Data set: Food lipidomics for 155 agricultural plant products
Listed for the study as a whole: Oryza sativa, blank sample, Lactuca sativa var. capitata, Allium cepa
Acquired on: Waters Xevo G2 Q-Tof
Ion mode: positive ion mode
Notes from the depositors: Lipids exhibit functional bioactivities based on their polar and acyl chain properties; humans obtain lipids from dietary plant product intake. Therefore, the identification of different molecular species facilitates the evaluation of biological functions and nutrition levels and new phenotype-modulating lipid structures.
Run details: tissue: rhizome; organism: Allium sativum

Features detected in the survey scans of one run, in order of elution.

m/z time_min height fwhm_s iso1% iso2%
427.382 4.66 4.0e2 10 - -
128.107 4.66 2.7e2 11 - -
670.644 4.66 2.3e2 6 - -
770.564 4.68 6.7e2 8 - -
582.586 4.68 4.2e2 4 - -
684.661 4.68 3.8e2 3 - -
301.222 4.68 3.5e2 8 - -
582.609 4.68 3.1e2 5 - -
183.150 4.68 2.8e2 16 - -
149.021 4.71 8.1e2 7 - -
251.186 4.71 2.4e2 8 - -
691.504 4.72 3.6e2 9 - -
781.552 4.72 3.3e2 5 - -
719.463 4.72 2.5e2 6 - -
697.478 4.72 4.3e2 7 - -
129.094 4.72 2.4e2 6 - -
770.590 4.74 3.2e2 2 - -
142.118 4.74 2.5e2 5 - -
338.345 4.74 3.0e2 3 - -
573.485 4.75 3.5e2 2 - -
716.506 4.76 7.5e2 2 - -
772.606 4.76 6.2e2 3 - -
430.375 4.76 3.2e2 5 - -
450.356 4.76 3.1e2 2 - -
776.602 4.76 2.9e2 2 - -
688.504 4.76 6.6e2 2 - -
301.214 4.76 4.8e2 3 - -
592.485 4.76 3.9e2 2 - -
128.105 4.77 5.3e2 2 - -
188.961 4.77 3.9e2 5 - -
149.935 4.77 3.8e2 1 - -
614.491 4.78 6.8e2 4 - -
623.555 4.78 6.6e2 1 - -
171.151 4.78 6.3e2 2 - -
678.561 4.78 5.9e2 6 - -
190.958 4.78 4.8e2 2 - -
279.159 4.78 4.3e2 5 - -
724.603 4.78 4.0e2 3 - -
614.480 4.78 7.7e2 4 - -
188.956 4.78 6.8e2 4 - -
622.525 4.78 4.3e2 4 - -
690.507 4.79 8.4e2 5 - -
151.121 4.79 2.6e2 2 - -
313.272 4.80 5.6e2 4 - -
573.483 4.80 5.0e2 3 - -
279.166 4.80 4.9e2 4 - -
774.616 4.80 2.9e2 6 - -
709.576 4.80 2.6e2 6 - -
816.656 4.81 5.6e2 3 - -
774.595 4.82 5.7e2 4 - -
716.532 4.83 5.7e2 6 62 -
392.276 4.83 3.6e2 3 - -
764.630 4.83 3.1e2 3 - -
736.600 4.83 2.8e2 5 - -
723.420 4.84 9.2e2 3 - -
716.507 4.84 6.1e2 6 - -
661.547 4.84 4.9e2 3 - -
694.571 4.84 3.3e2 6 - -
167.034 4.84 2.8e2 7 - -
801.621 4.84 2.3e2 6 - -
573.491 4.85 7.6e2 4 51 -
715.528 4.85 6.4e2 4 - -
147.925 4.85 6.3e2 5 - -
339.288 4.85 4.7e2 5 - -
789.606 4.85 3.8e2 5 - -
697.495 4.85 3.2e2 3 - -
427.379 4.86 6.4e2 3 - -
149.930 4.86 3.3e2 4 - -
183.147 4.86 3.2e2 6 - -
708.578 4.87 6.2e2 9 - -
773.577 4.87 5.8e2 5 52 -
1194.792 4.89 8.2e2 5 - -
199.175 4.89 3.9e2 5 - -
149.026 4.89 2.5e2 5 - -
789.619 4.90 6.6e2 4 - -
715.513 4.90 5.6e2 12 - -
1196.826 4.90 4.9e2 3 - -
601.524 4.90 3.4e2 5 - -
706.583 4.90 3.2e2 8 - -
151.123 4.90 2.8e2 3 - -
704.574 4.91 8.7e2 2 66 -
1194.851 4.92 7.5e2 4 - -
663.556 4.92 7.3e2 3 - -
800.622 4.92 5.3e2 6 - -
392.290 4.92 3.4e2 2 - -
623.548 4.92 2.9e2 4 - -
695.455 4.93 2.9e2 4 - -
488.435 4.93 6.3e2 3 - -
780.560 4.93 5.7e2 3 - -
691.507 4.93 5.6e2 2 - -
690.578 4.93 3.9e2 1 - -
167.035 4.93 3.0e2 2 - -
431.375 4.94 6.3e2 4 - -
719.475 4.94 4.3e2 3 - -
826.625 4.94 2.3e2 2 - -
636.563 4.95 6.6e2 2 - -
772.594 4.95 5.1e2 4 - -
1168.822 4.95 4.6e2 3 - -
183.149 4.95 3.8e2 4 - -
821.636 4.95 3.1e2 5 - -
129.101 4.95 2.7e2 9 - -
789.647 4.95 2.7e2 2 - -
155.115 4.96 4.6e2 2 - -
716.488 4.96 3.1e2 3 - -
622.532 4.97 7.4e2 2 - -
787.579 4.97 5.9e2 3 - -
801.618 4.97 4.2e2 3 - -
673.473 4.97 3.9e2 1 - -
773.592 4.97 2.8e2 2 - -
762.596 4.97 2.6e2 3 - -
610.170 4.97 2.6e2 3 - -
715.518 4.97 6.1e2 2 - -
167.039 4.97 4.8e2 2 - -
820.623 4.98 9.2e2 4 - -
151.121 4.98 3.3e2 15 - -
716.514 4.98 4.5e2 3 - -
780.632 4.99 5.1e2 3 - -
128.106 4.99 3.4e2 8 - -
188.957 4.99 8.5e2 2 - -
799.669 4.99 4.5e2 2 - -
814.643 5.00 4.7e2 5 - -
155.119 5.00 4.2e2 2 - -
301.219 5.00 3.8e2 3 - -
622.541 5.00 3.7e2 5 - -
691.505 5.00 3.6e2 6 - -
207.158 5.00 2.7e2 1 - -
812.620 5.01 4.8e2 2 - -
584.528 5.01 3.2e2 2 - -
147.931 5.01 8.7e2 5 - -
190.958 5.01 8.5e2 4 - -
622.525 5.01 2.9e2 2 - -
149.027 5.01 2.6e2 5 - -
866.588 5.01 2.7e2 7 - -
813.622 5.02 4.6e2 1 - -
716.531 5.02 4.0e2 5 - -
785.592 5.02 5.7e2 9 - -
830.665 5.02 3.8e2 4 - -
111.091 5.03 6.6e2 4 - -
673.478 5.03 3.4e2 10 - -
715.493 5.03 3.3e2 11 - -
685.432 5.03 3.0e2 4 - -
811.583 5.03 2.8e2 4 - -
773.586 5.05 5.4e2 8 - -
701.414 5.05 5.0e2 6 - -
772.577 5.05 3.9e2 12 - -
139.127 5.05 3.9e2 6 - -
694.488 5.06 9.1e2 7 - -
726.620 5.06 8.2e2 4 - -
796.569 5.06 8.1e2 6 62 -
169.132 5.06 7.7e2 12 - -
171.147 5.06 7.7e2 10 - -
331.284 5.06 7.0e2 5 - -
736.533 5.06 6.3e2 5 - -
773.541 5.06 5.8e2 6 - -
699.405 5.06 5.4e2 5 - -
697.485 5.06 3.2e2 7 - -
667.568 5.06 3.1e2 8 - -
772.599 5.08 6.3e2 9 76 -
737.503 5.08 3.0e2 7 - -
245.231 5.08 2.4e2 7 - -
613.568 5.10 6.8e2 9 - -
716.498 5.10 5.1e2 8 - -
183.153 5.10 3.1e2 8 - -
666.594 5.12 7.2e2 6 - -
815.655 5.12 5.0e2 10 - -
615.413 5.12 4.2e2 9 - -
279.156 5.12 3.5e2 7 - -
844.605 5.13 9.0e2 6 - -
625.642 5.13 6.5e2 4 - -
599.519 5.13 3.9e2 9 - -
719.452 5.13 3.4e2 9 - -
650.604 5.13 2.4e2 4 - -
149.023 5.16 6.3e2 11 - -
691.497 5.16 4.7e2 5 - -
774.620 5.16 3.3e2 9 - -
128.103 5.16 3.0e2 9 - -
706.582 5.16 2.6e2 6 - -
620.532 5.18 6.4e2 6 - -
209.081 5.18 6.4e2 5 - -
677.587 5.18 5.6e2 7 - -
692.577 5.18 4.8e2 4 - -
167.033 5.18 3.7e2 9 - -
816.640 5.18 3.1e2 6 - -
219.176 5.19 5.6e2 3 - -
707.588 5.19 4.0e2 5 - -
599.538 5.19 3.7e2 4 - -
142.119 5.19 4.0e2 1 - -
128.108 5.19 3.4e2 2 - -
338.347 5.19 2.8e2 8 - -
814.638 5.20 7.8e2 9 39 -
654.613 5.20 5.7e2 12 38 -
149.927 5.20 5.0e2 5 - -
139.125 5.20 3.1e2 2 - -
169.140 5.20 2.5e2 6 - -
265.146 5.20 5.3e2 3 - -
624.569 5.20 4.1e2 2 - -
139.119 5.20 2.6e2 7 - -
677.570 5.21 8.5e2 4 - -
658.500 5.21 2.5e2 2 - -
896.561 5.21 2.5e2 2 - -
188.957 5.21 7.2e2 3 - -
129.101 5.21 3.5e2 2 - -
761.597 5.21 3.4e2 6 - -
717.541 5.21 2.8e2 4 - -
707.597 5.21 2.8e2 2 - -
338.342 5.21 2.6e2 5 - -
716.523 5.22 5.5e2 2 - -
706.616 5.22 3.0e2 6 - -
169.134 5.22 8.5e2 3 - -
690.504 5.22 8.4e2 13 - -
149.932 5.22 7.4e2 5 - -
714.522 5.22 6.9e2 3 - -
679.586 5.22 4.7e2 2 - -
427.379 5.23 5.8e2 13 - -
692.584 5.23 3.7e2 2 - -
142.124 5.23 3.0e2 2 - -
691.590 5.23 2.9e2 2 - -
167.036 5.23 3.7e2 3 - -
651.568 5.24 3.3e2 3 - -
718.597 5.24 2.5e2 4 - -
756.569 5.24 2.4e2 2 - -
860.661 5.24 2.3e2 3 - -
183.151 5.25 4.0e2 2 - -
207.161 5.25 3.5e2 4 - -
697.478 5.25 2.8e2 3 - -
137.108 5.25 2.6e2 3 - -
419.319 5.25 2.5e2 4 - -
151.122 5.25 6.4e2 1 - -
662.568 5.25 5.2e2 2 - -
896.548 5.25 5.2e2 2 - -
650.573 5.25 4.3e2 2 - -
880.593 5.25 3.4e2 1 - -
789.602 5.25 2.7e2 3 - -
599.508 5.25 2.4e2 3 - -
794.624 5.25 2.3e2 1 - -
171.146 5.25 5.8e2 3 - -
678.584 5.26 5.4e2 2 - -
199.000 5.26 3.5e2 2 - -
219.173 5.26 2.9e2 2 - -
815.637 5.26 5.1e2 1 - -
780.553 5.26 4.3e2 2 - -
663.450 5.26 2.6e2 2 - -
715.511 5.27 6.1e2 5 - -
149.025 5.27 6.4e2 6 - -
840.665 5.27 5.6e2 2 - -
866.670 5.27 5.1e2 2 - -
664.579 5.27 5.0e2 1 - -
762.621 5.27 2.4e2 3 - -
840.645 5.28 6.8e2 2 - -
279.162 5.28 5.3e2 2 - -
666.600 5.28 2.8e2 1 - -
691.507 5.28 3.9e2 2 - -
780.546 5.28 6.2e2 2 48 -
629.519 5.28 5.9e2 2 - -
761.586 5.28 4.6e2 4 - -
589.529 5.28 3.6e2 2 57 -
392.294 5.28 3.1e2 2 - -
337.275 5.28 2.8e2 1 - -
895.524 5.28 2.5e2 2 - -
880.617 5.28 2.4e2 3 - -
139.124 5.29 6.4e2 1 - -
787.612 5.29 4.3e2 4 - -
170.136 5.29 3.4e2 3 - -
170.155 5.29 2.9e2 3 - -
663.467 5.29 2.4e2 2 - -
171.150 5.29 7.1e2 13 - -
814.607 5.29 4.6e2 2 - -
851.720 5.29 2.7e2 2 - -
667.596 5.29 2.3e2 3 - -
714.497 5.30 8.0e2 2 - -
690.514 5.30 7.3e2 2 - -
760.574 5.30 6.0e2 2 - -
183.147 5.30 4.6e2 2 - -
338.278 5.30 2.6e2 2 - -
587.539 5.30 2.4e2 2 - -
666.604 5.30 8.4e2 3 - -
638.576 5.30 6.7e2 5 30 -
427.379 5.30 4.8e2 2 - -
142.126 5.30 3.8e2 3 - -
207.156 5.30 2.9e2 1 - -
695.454 5.30 2.8e2 2 - -
645.494 5.31 2.7e2 1 - -
599.504 5.31 2.5e2 3 - -
629.510 5.31 5.9e2 3 - -
199.169 5.31 5.2e2 2 - -
167.028 5.31 3.6e2 3 - -
812.605 5.31 2.9e2 4 - -
840.653 5.31 2.4e2 4 - -
814.663 5.31 2.3e2 2 - -
630.532 5.31 2.8e2 3 - -
704.638 5.31 2.5e2 2 - -
170.126 5.32 7.5e2 6 - -
760.612 5.32 5.8e2 4 - -
128.109 5.32 4.0e2 5 - -
279.157 5.32 4.0e2 2 - -
590.521 5.32 3.8e2 1 - -
575.502 5.32 2.7e2 6 - -
694.593 5.32 2.4e2 2 - -
814.627 5.33 4.1e2 4 66 -
788.652 5.33 5.7e2 2 - -
698.549 5.33 4.0e2 3 - -
695.583 5.33 2.7e2 2 - -
695.478 5.34 3.7e2 2 - -
129.100 5.34 3.5e2 2 - -
787.599 5.34 2.7e2 3 - -
716.547 5.34 2.5e2 2 - -
844.591 5.34 2.5e2 2 - -
653.579 5.34 3.9e2 5 - -
892.520 5.34 2.8e2 2 - -
128.106 5.35 2.7e2 2 - -
698.500 5.35 2.7e2 3 - -
151.126 5.35 2.7e2 4 - -
690.485 5.35 4.9e2 2 - -
784.590 5.36 7.0e2 8 - -
589.522 5.36 4.6e2 5 - -
575.511 5.36 4.5e2 3 - -
788.630 5.36 4.2e2 4 56 -
785.583 5.36 2.6e2 4 - -
151.120 5.36 4.6e2 3 - -
629.532 5.36 2.8e2 2 - -
844.617 5.36 2.8e2 2 - -
684.203 5.37 7.3e2 2 62 -
640.576 5.37 4.2e2 1 - -
613.571 5.37 5.7e2 1 - -
656.597 5.38 4.8e2 2 - -
618.514 5.38 5.5e2 3 - -
591.500 5.38 4.2e2 2 - -
828.651 5.38 3.2e2 3 - -
155.120 5.38 3.1e2 3 - -
551.504 5.38 9.1e2 4 - -
183.148 5.38 7.2e2 2 - -
339.282 5.38 6.4e2 2 - -
614.549 5.38 5.0e2 2 - -
633.481 5.38 3.1e2 3 - -
642.573 5.38 2.6e2 2 - -
142.123 5.38 2.3e2 1 - -
859.617 5.39 6.5e2 1 - -
893.533 5.39 4.3e2 2 - -
629.506 5.39 3.8e2 3 - -
691.514 5.39 2.9e2 1 - -
761.583 5.39 2.7e2 6 - -
639.576 5.39 2.8e2 2 - -
626.573 5.40 8.4e2 4 - -
427.380 5.40 3.2e2 3 - -
780.549 5.40 3.0e2 3 - -
313.274 5.40 8.6e2 3 - -
595.529 5.40 8.4e2 3 - -
339.289 5.40 7.6e2 3 27 -
627.585 5.40 6.1e2 2 61 -
139.127 5.40 2.8e2 1 - -
213.147 5.40 2.3e2 2 - -
684.220 5.41 6.6e2 2 - -
151.122 5.41 3.4e2 4 - -
169.135 5.41 6.7e2 4 - -
719.462 5.41 2.5e2 3 - -
129.103 5.41 5.2e2 2 - -
848.659 5.42 8.2e2 4 - -
859.630 5.42 4.9e2 2 - -
756.539 5.42 3.7e2 3 - -
427.386 5.42 2.8e2 3 - -
169.137 5.43 7.2e2 7 - -
577.534 5.43 5.7e2 2 56 -
715.516 5.43 4.7e2 2 - -
840.652 5.43 2.8e2 2 - -
785.589 5.43 2.7e2 2 - -
828.671 5.43 5.7e2 2 - -
697.481 5.44 2.4e2 5 - -
809.669 5.44 3.8e2 2 - -
149.923 5.44 2.7e2 2 - -
301.214 5.45 3.5e2 2 - -
207.160 5.45 2.8e2 4 - -
695.447 5.45 2.5e2 2 - -
139.125 5.45 3.0e2 1 - -
199.173 5.45 2.9e2 5 - -
669.602 5.45 2.6e2 3 - -
170.131 5.46 8.2e2 3 - -
149.023 5.46 6.5e2 3 - -
874.639 5.46 3.0e2 5 - -
844.622 5.46 2.9e2 3 - -
151.126 5.46 2.8e2 4 - -
640.594 5.46 5.2e2 2 - -
171.146 5.46 4.5e2 8 - -
450.359 5.46 3.6e2 2 - -
668.618 5.47 7.3e2 5 - -
858.625 5.47 6.3e2 4 - -
427.378 5.47 4.8e2 3 - -
1020.786 5.47 4.3e2 2 94 -
436.340 5.47 4.0e2 2 - -
128.109 5.47 3.8e2 2 - -
142.121 5.47 2.6e2 3 - -
849.651 5.47 2.5e2 1 - -
653.563 5.47 3.9e2 2 - -
626.576 5.47 3.7e2 3 - -
339.294 5.47 3.1e2 2 - -
695.462 5.47 2.7e2 3 - -
139.122 5.48 4.1e2 2 - -
419.316 5.48 3.0e2 2 - -
784.580 5.48 7.5e2 2 - -
617.502 5.48 3.8e2 2 - -
715.523 5.48 3.1e2 4 - -
